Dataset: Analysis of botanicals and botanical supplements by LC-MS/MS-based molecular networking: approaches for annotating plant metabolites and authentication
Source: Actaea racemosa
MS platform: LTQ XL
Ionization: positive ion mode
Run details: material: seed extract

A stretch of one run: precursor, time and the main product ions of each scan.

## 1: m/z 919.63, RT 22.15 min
{"mass": [625.60,657.45,673.21,699.65,707.44,733.65,747.58,749.52,751.50,771.72,773.50,789.33,793.48,815.47,831.71,833.51,859.31,875.52,885.05,897.02,904.95,907.78],
 "RelativeIntensity": [9.4,15.6,9.5,7.3,32.7,11.9,27.4,11.6,55.5,9.6,8.0,24.1,14.1,9.8,14.2,100.0,11.9,45.5,10.1,6.2,6.8,20.4]}

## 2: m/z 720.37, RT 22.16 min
{"mass": [407.44,515.71,594.58,604.98,651.69,652.76,661.80,670.85,674.17,676.79,686.91,700.66,701.68,702.73,706.20,710.40,712.06],
 "RelativeIntensity": [4.2,4.4,4.1,4.5,20.9,8.8,10.2,10.5,18.4,25.6,6.6,15.3,100.0,49.0,22.6,4.0,16.2]}

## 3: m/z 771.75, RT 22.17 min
{"mass": [667.67,693.50,709.71,711.61,727.60,753.58],
 "RelativeIntensity": [7.2,23.4,7.1,10.9,11.4,100.0]}

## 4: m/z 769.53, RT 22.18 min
{"mass": [491.72,551.53,599.00,633.01,665.60,700.79,701.84,707.62,709.58,716.96,725.60,734.17,734.98,744.10,750.62,751.67,752.74,754.78,755.43,756.54,757.66,764.60],
 "RelativeIntensity": [8.7,57.9,6.7,5.1,25.8,5.6,12.2,15.1,100.0,7.1,78.8,5.1,6.7,4.5,10.0,60.0,6.4,5.4,7.5,13.1,12.6,10.4]}

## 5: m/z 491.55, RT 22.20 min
{"mass": [227.08,347.35,352.49,354.92,373.49,374.97,375.83,385.77,389.58,391.21,403.36,409.56,422.96,423.98,431.49,433.39,445.60,447.50,473.62,474.39,475.60,491.51],
 "RelativeIntensity": [9.1,9.7,8.4,14.6,7.9,11.1,13.7,31.0,14.2,15.2,10.4,12.3,33.6,10.0,20.3,100.0,21.5,10.3,88.9,6.6,10.0,55.1]}

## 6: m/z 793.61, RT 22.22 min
{"mass": [607.73,647.55,667.53,689.63,707.63,749.56],
 "RelativeIntensity": [7.6,9.8,76.6,6.9,100.0,35.6]}

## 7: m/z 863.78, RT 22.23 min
{"mass": [651.67,669.54,689.62,693.67,702.14,733.63,747.63,770.31,805.07,805.74,819.57,835.10,840.14,841.63,844.06,844.99,847.08,848.98,849.70,851.73,852.41,854.76],
 "RelativeIntensity": [100.0,7.5,7.1,14.0,5.5,41.1,37.7,5.6,4.9,6.0,47.2,14.0,8.4,8.6,7.3,5.8,11.9,27.6,16.3,14.3,5.2,19.9]}

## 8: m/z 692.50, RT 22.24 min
{"mass": [220.92,257.41,510.74,542.96,557.17,565.11,566.80,567.60,568.24,574.85,576.84,624.79,646.16,646.92,662.59,670.45,671.95,672.90,674.37,676.91,678.58,692.60],
 "RelativeIntensity": [15.9,17.2,24.1,24.0,77.6,23.1,85.8,17.2,12.9,63.9,32.8,100.0,13.2,13.3,44.6,56.6,24.6,73.8,24.0,18.3,20.7,41.1]}

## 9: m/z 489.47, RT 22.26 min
{"mass": [421.01,431.40,432.37,448.04,471.25,489.44],
 "RelativeIntensity": [9.7,100.0,18.1,7.9,5.1,30.5]}

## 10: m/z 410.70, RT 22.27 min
{"mass": [171.15,178.16,206.63,215.19,216.36,216.97,227.04,239.15,260.14,271.29,274.95,283.09,284.33,284.97,295.01,342.86,350.17,351.14,352.65,353.31,392.42,393.42],
 "RelativeIntensity": [5.1,7.4,7.7,11.3,15.8,25.6,14.9,8.8,4.9,6.5,6.6,8.9,32.6,12.4,4.7,100.0,7.4,5.1,5.8,4.4,12.1,9.2]}

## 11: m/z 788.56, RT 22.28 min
{"mass": [556.81,570.69,605.63,647.88,672.65,720.71,726.80,728.53,729.70,730.81,743.88,744.75,759.01,761.24,763.52,764.87,765.61,768.72,770.55,771.31,774.08,777.47],
 "RelativeIntensity": [27.6,23.3,72.4,23.4,30.6,98.7,69.0,36.2,83.7,34.5,75.2,86.8,72.7,41.2,48.9,88.3,50.6,58.7,98.3,34.7,34.4,100.0]}

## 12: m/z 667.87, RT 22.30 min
{"mass": [542.64,543.65,560.78,607.57,608.45,649.52,658.89,667.70],
 "RelativeIntensity": [100.0,4.7,40.3,8.5,4.2,4.7,12.4,32.8]}

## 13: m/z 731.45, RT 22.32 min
{"mass": [381.43,399.42,417.43,435.51,453.50,495.47,594.75,627.71,635.52,653.55,662.86,671.49,687.67,701.52,711.90,713.64,727.29],
 "RelativeIntensity": [6.6,8.6,20.5,32.9,65.1,5.4,8.6,5.7,4.8,23.1,14.1,100.0,8.8,5.2,6.2,16.8,7.2]}

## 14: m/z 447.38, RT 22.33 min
{"mass": [250.48,251.37,279.16,328.84,331.29,335.94,342.98,372.01,372.97,374.10,378.97,387.46,388.78,389.55,390.87,392.11,418.12,427.60,429.61,431.13,439.07,447.46],
 "RelativeIntensity": [36.8,54.2,24.6,47.1,25.9,49.7,41.6,35.5,87.9,27.5,90.9,100.0,48.9,52.4,52.7,43.4,35.1,24.2,66.3,30.5,20.3,43.9]}

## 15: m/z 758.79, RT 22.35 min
{"mass": [622.89,632.70,690.77,698.52,712.79,722.64,729.91,733.51,735.50,736.11,736.71,738.10,739.84,742.06,744.48,745.14,746.88,747.54,748.71,749.54,750.77,758.78],
 "RelativeIntensity": [17.0,23.9,100.0,9.0,9.0,8.2,19.2,11.7,16.2,14.9,11.5,20.8,24.6,27.7,68.0,11.6,52.6,28.5,24.1,18.1,46.6,15.7]}

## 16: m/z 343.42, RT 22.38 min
{"mass": [216.86,224.90,227.03,325.38,343.31],
 "RelativeIntensity": [100.0,6.7,13.5,4.7,60.7]}

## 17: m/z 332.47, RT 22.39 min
{"mass": [118.89,212.21,214.33,240.28],
 "RelativeIntensity": [24.8,34.8,7.0,100.0]}

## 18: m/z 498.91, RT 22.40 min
{"mass": [216.58,254.89,362.92,372.84,381.04,382.94,397.27,425.59,430.88,437.32,439.60,453.21,455.52,458.11,470.67,479.30,480.56,481.57,483.63],
 "RelativeIntensity": [4.0,5.7,20.3,15.1,7.7,54.3,6.8,9.0,100.0,18.4,7.1,7.9,5.9,9.6,10.3,8.6,16.1,7.2,4.6]}

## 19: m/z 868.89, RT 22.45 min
{"mass": [690.94,732.88,742.51,749.89,763.86,767.04,783.18,790.74,791.92,800.82,809.82,816.58,824.54,840.22,843.15,845.61,847.21,849.30,854.14,855.74,857.05,857.73],
 "RelativeIntensity": [7.7,23.9,14.4,8.2,15.2,8.6,12.6,22.1,17.9,100.0,10.3,8.0,13.7,8.5,8.1,18.9,13.0,8.5,9.4,10.0,33.9,10.3]}

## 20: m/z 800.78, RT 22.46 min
{"mass": [558.65,595.63,617.75,664.91,672.62,674.87,682.50,730.12,732.80,741.05,741.66,742.54,757.86,759.58,777.89,782.30,783.43,786.69,788.74,789.83,791.46,800.74],
 "RelativeIntensity": [5.9,5.7,38.9,6.7,6.4,6.3,12.7,7.4,33.6,22.9,100.0,5.8,9.9,10.0,10.8,21.8,11.8,5.8,6.6,9.9,12.9,21.5]}

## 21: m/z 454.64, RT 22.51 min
{"mass": [179.24,199.02,208.87,254.39,255.21,265.18,366.61,369.47,375.37,384.22,385.43,386.75,390.38,394.51,400.66,403.52,409.24,418.42,425.70,426.47,436.35,437.54],
 "RelativeIntensity": [14.7,28.5,31.7,24.6,29.5,38.2,13.7,15.9,39.0,49.7,22.2,100.0,18.2,57.8,16.4,28.8,21.8,18.3,19.7,21.9,22.1,60.7]}

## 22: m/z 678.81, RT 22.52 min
{"mass": [407.28,495.74,552.82,554.44,560.65,563.14,572.70,598.38,610.83,620.47,621.67,639.84,642.56,656.02,659.83,661.13,664.60,667.65,669.17,670.92,673.15,678.59],
 "RelativeIntensity": [13.7,26.0,17.5,18.6,12.0,17.3,17.4,28.0,48.4,25.0,25.8,19.9,11.6,10.9,25.4,22.2,16.6,37.2,29.5,21.6,100.0,27.5]}

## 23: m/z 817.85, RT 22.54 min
{"mass": [463.64,615.65,638.21,689.81,701.69,737.75,749.39,757.43,758.47,759.72,771.75,772.70,788.20,788.91,792.06,797.58,800.78,803.36,804.07,806.63,809.48,817.66],
 "RelativeIntensity": [14.5,14.5,28.5,51.4,18.8,68.6,32.7,29.4,29.2,31.7,24.6,37.2,24.6,68.5,31.6,67.4,18.1,57.7,100.0,31.5,31.4,71.9]}

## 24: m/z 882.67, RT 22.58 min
{"mass": [517.60,582.89,756.40,793.07,795.94,805.52,808.58,814.55,834.90,836.72,837.85,842.78,844.62,848.23,852.37,855.24,859.60,862.92,863.66,868.47,871.66,877.59],
 "RelativeIntensity": [18.2,17.5,17.9,11.6,35.4,14.6,11.9,36.8,12.6,20.9,30.0,20.7,14.9,69.4,11.3,28.5,25.3,19.1,21.5,63.8,37.3,100.0]}

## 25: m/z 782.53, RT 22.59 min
{"mass": [546.94,548.73,646.97,656.75,666.83,714.74,722.64,723.72,724.77,727.98,741.33,753.37,755.05,756.63,759.51,764.95,767.16,771.16,772.42,774.00,775.98,782.68],
 "RelativeIntensity": [18.9,22.1,62.8,37.5,33.5,61.2,41.8,58.5,42.2,56.2,52.8,46.0,44.1,40.6,46.4,59.4,62.7,100.0,31.6,30.9,29.0,31.4]}

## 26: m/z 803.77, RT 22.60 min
{"mass": [741.67,759.61,780.17,785.61,786.70,788.39,789.54,792.00],
 "RelativeIntensity": [70.2,69.7,5.4,100.0,5.8,4.7,13.5,9.2]}

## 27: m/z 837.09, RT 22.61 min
{"mass": [642.64,653.99,655.82,700.71,706.71,710.77,765.72,768.71,777.84,788.36,793.77,801.73,810.12,811.60,813.60,814.98,815.88,817.89,818.77,820.54,821.75,822.79],
 "RelativeIntensity": [15.4,17.1,19.3,18.8,26.3,39.7,24.7,73.8,86.6,22.9,15.5,20.9,17.9,23.8,21.7,32.3,23.1,24.2,19.1,25.6,36.1,100.0]}

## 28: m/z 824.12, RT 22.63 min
{"mass": [697.72,702.37,705.69,722.35,737.71,763.26,764.57,772.45,779.49,789.23,798.82,801.13,802.99,804.69,806.40,807.08,808.40,809.69,811.50,812.61,813.34,814.09],
 "RelativeIntensity": [43.7,23.5,24.0,28.0,45.3,26.0,35.2,37.5,40.8,55.6,31.2,57.5,26.3,100.0,35.9,48.8,32.2,72.6,33.7,57.7,29.8,30.4]}

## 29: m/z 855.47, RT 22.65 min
{"mass": [533.52,551.52,707.79,749.55,751.69,767.58,778.66,787.91,793.60,795.67,796.65,797.88,811.50,817.26,818.60,828.73,832.57,835.61,837.57,840.54,841.52,846.25],
 "RelativeIntensity": [15.8,19.0,14.9,19.5,21.4,20.3,7.4,10.7,34.9,61.1,7.1,28.6,56.3,16.7,7.4,7.1,13.3,8.6,100.0,30.4,13.7,15.0]}

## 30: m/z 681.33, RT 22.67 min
{"mass": [487.09,491.82,537.18,544.60,552.89,555.77,564.87,572.84,574.68,600.84,612.92,621.67,622.74,623.77,661.51,662.52,663.73,665.11,667.58,668.35,670.87,676.67],
 "RelativeIntensity": [12.6,28.6,17.9,38.0,13.0,44.1,18.1,11.2,10.9,11.2,36.7,100.0,15.4,48.9,67.9,16.2,44.5,22.8,38.7,24.3,16.6,25.6]}
